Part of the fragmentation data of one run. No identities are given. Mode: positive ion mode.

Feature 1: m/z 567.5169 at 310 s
MAJOR (> 40 %): [567.5179]
MODERATE (10–40 %): [173.1351,185.0545,199.0773,202.0876,238.9865,282.2841,287.8753,299.3015,412.1446,470.5078,527.2817,547.4159,565.5684]

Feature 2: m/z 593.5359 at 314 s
MAJOR (> 40 %): [593.5345]
MODERATE (10–40 %): [575.5254]
MINOR (≤ 10 %): [115.0554,195.1388,201.9798,241.1505,245.2364,263.2399,327.2243,426.1234,515.2271,532.3115,590.3169,590.4478]

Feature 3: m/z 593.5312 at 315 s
MAJOR (> 40 %): [593.5313]
MODERATE (10–40 %): [575.5189]
MINOR (≤ 10 %): [140.0699,171.1041,175.1514,259.1065,281.2851,284.2642,308.9704,309.3532,408.2149,421.3601,543.4370,576.5314]

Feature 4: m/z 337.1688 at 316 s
MAJOR (> 40 %): [337.1657]
MODERATE (10–40 %): [154.9648,169.0259,172.9917,185.0109,199.0021,203.0175,219.0346,229.0400,239.0585,241.0567,321.3204,335.1455]
MINOR (≤ 10 %): [209.1996]

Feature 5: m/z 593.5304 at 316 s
MAJOR (> 40 %): [575.5267,593.5383]
MODERATE (10–40 %): [145.1248,164.1559,232.9965,284.8586,551.4205,576.5205]
MINOR (≤ 10 %): [135.1172,199.0245,251.1193,276.1296,279.2326,314.8398]

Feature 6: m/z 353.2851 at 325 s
MAJOR (> 40 %): [331.3034,353.2814]
MODERATE (10–40 %): [313.2938,331.1879,349.1926,350.3358,351.2726,351.3035]
MINOR (≤ 10 %): [99.0631,113.1336,173.0087,193.1617,295.2833,351.1805]

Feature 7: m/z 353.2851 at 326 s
MAJOR (> 40 %): [353.2817]
MODERATE (10–40 %): [123.1219,131.0973,170.9924,189.0070,213.0440,257.1050,313.3079,331.2972]
MINOR (≤ 10 %): [83.0844,158.9970,169.0467,231.2061,263.1751]

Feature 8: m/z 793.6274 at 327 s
MAJOR (> 40 %): [221.1769,250.1797,266.1709,408.3144]
MODERATE (10–40 %): [146.1297,164.9066,222.1864,251.1793,267.1699,362.3015,406.3302,409.3140,437.1973,754.8722]

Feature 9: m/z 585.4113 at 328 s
MAJOR (> 40 %): [361.2335,585.4074]
MODERATE (10–40 %): [327.2263,328.2391,362.2237,583.2566,583.3572]
MINOR (≤ 10 %): [209.0896,233.0342,360.9342,477.2280,524.2406,553.3394,582.4838]

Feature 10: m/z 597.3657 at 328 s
MAJOR (> 40 %): [391.2020,595.5460]
MODERATE (10–40 %): [213.0237,297.2305,357.1888,373.1878,374.1993,375.1841,388.2040,392.2090,393.1991,577.5374,594.3948]
MINOR (≤ 10 %): [595.3804]

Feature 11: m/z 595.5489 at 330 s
MAJOR (> 40 %): [595.5480]
MODERATE (10–40 %): [373.1915,391.2014,557.4533,577.5590,578.5435,593.4761]
MINOR (≤ 10 %): [247.1764,330.7864,439.9841,476.3230,512.2922,557.2424,575.3974]

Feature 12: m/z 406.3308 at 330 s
MAJOR (> 40 %): [406.3369]
MODERATE (10–40 %): [123.1202,167.1889,221.1671,250.1795,360.1161,360.3257,361.3368]
MINOR (≤ 10 %): [141.0896,262.2230,336.2700,361.1657,363.2563,404.3315]

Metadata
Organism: Homo sapiens
Acquired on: maXis
Preparation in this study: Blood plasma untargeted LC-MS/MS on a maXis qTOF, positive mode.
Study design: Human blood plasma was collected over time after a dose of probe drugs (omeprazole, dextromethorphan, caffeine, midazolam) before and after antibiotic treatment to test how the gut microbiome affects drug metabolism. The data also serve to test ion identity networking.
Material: blood plasma
Time: 005 min after dosing
Treatment: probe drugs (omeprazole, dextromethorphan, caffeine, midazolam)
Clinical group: before antibiotics
Method: LC-MS/MS positive mode maXis
Data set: INN - Drug Metabolism Blood
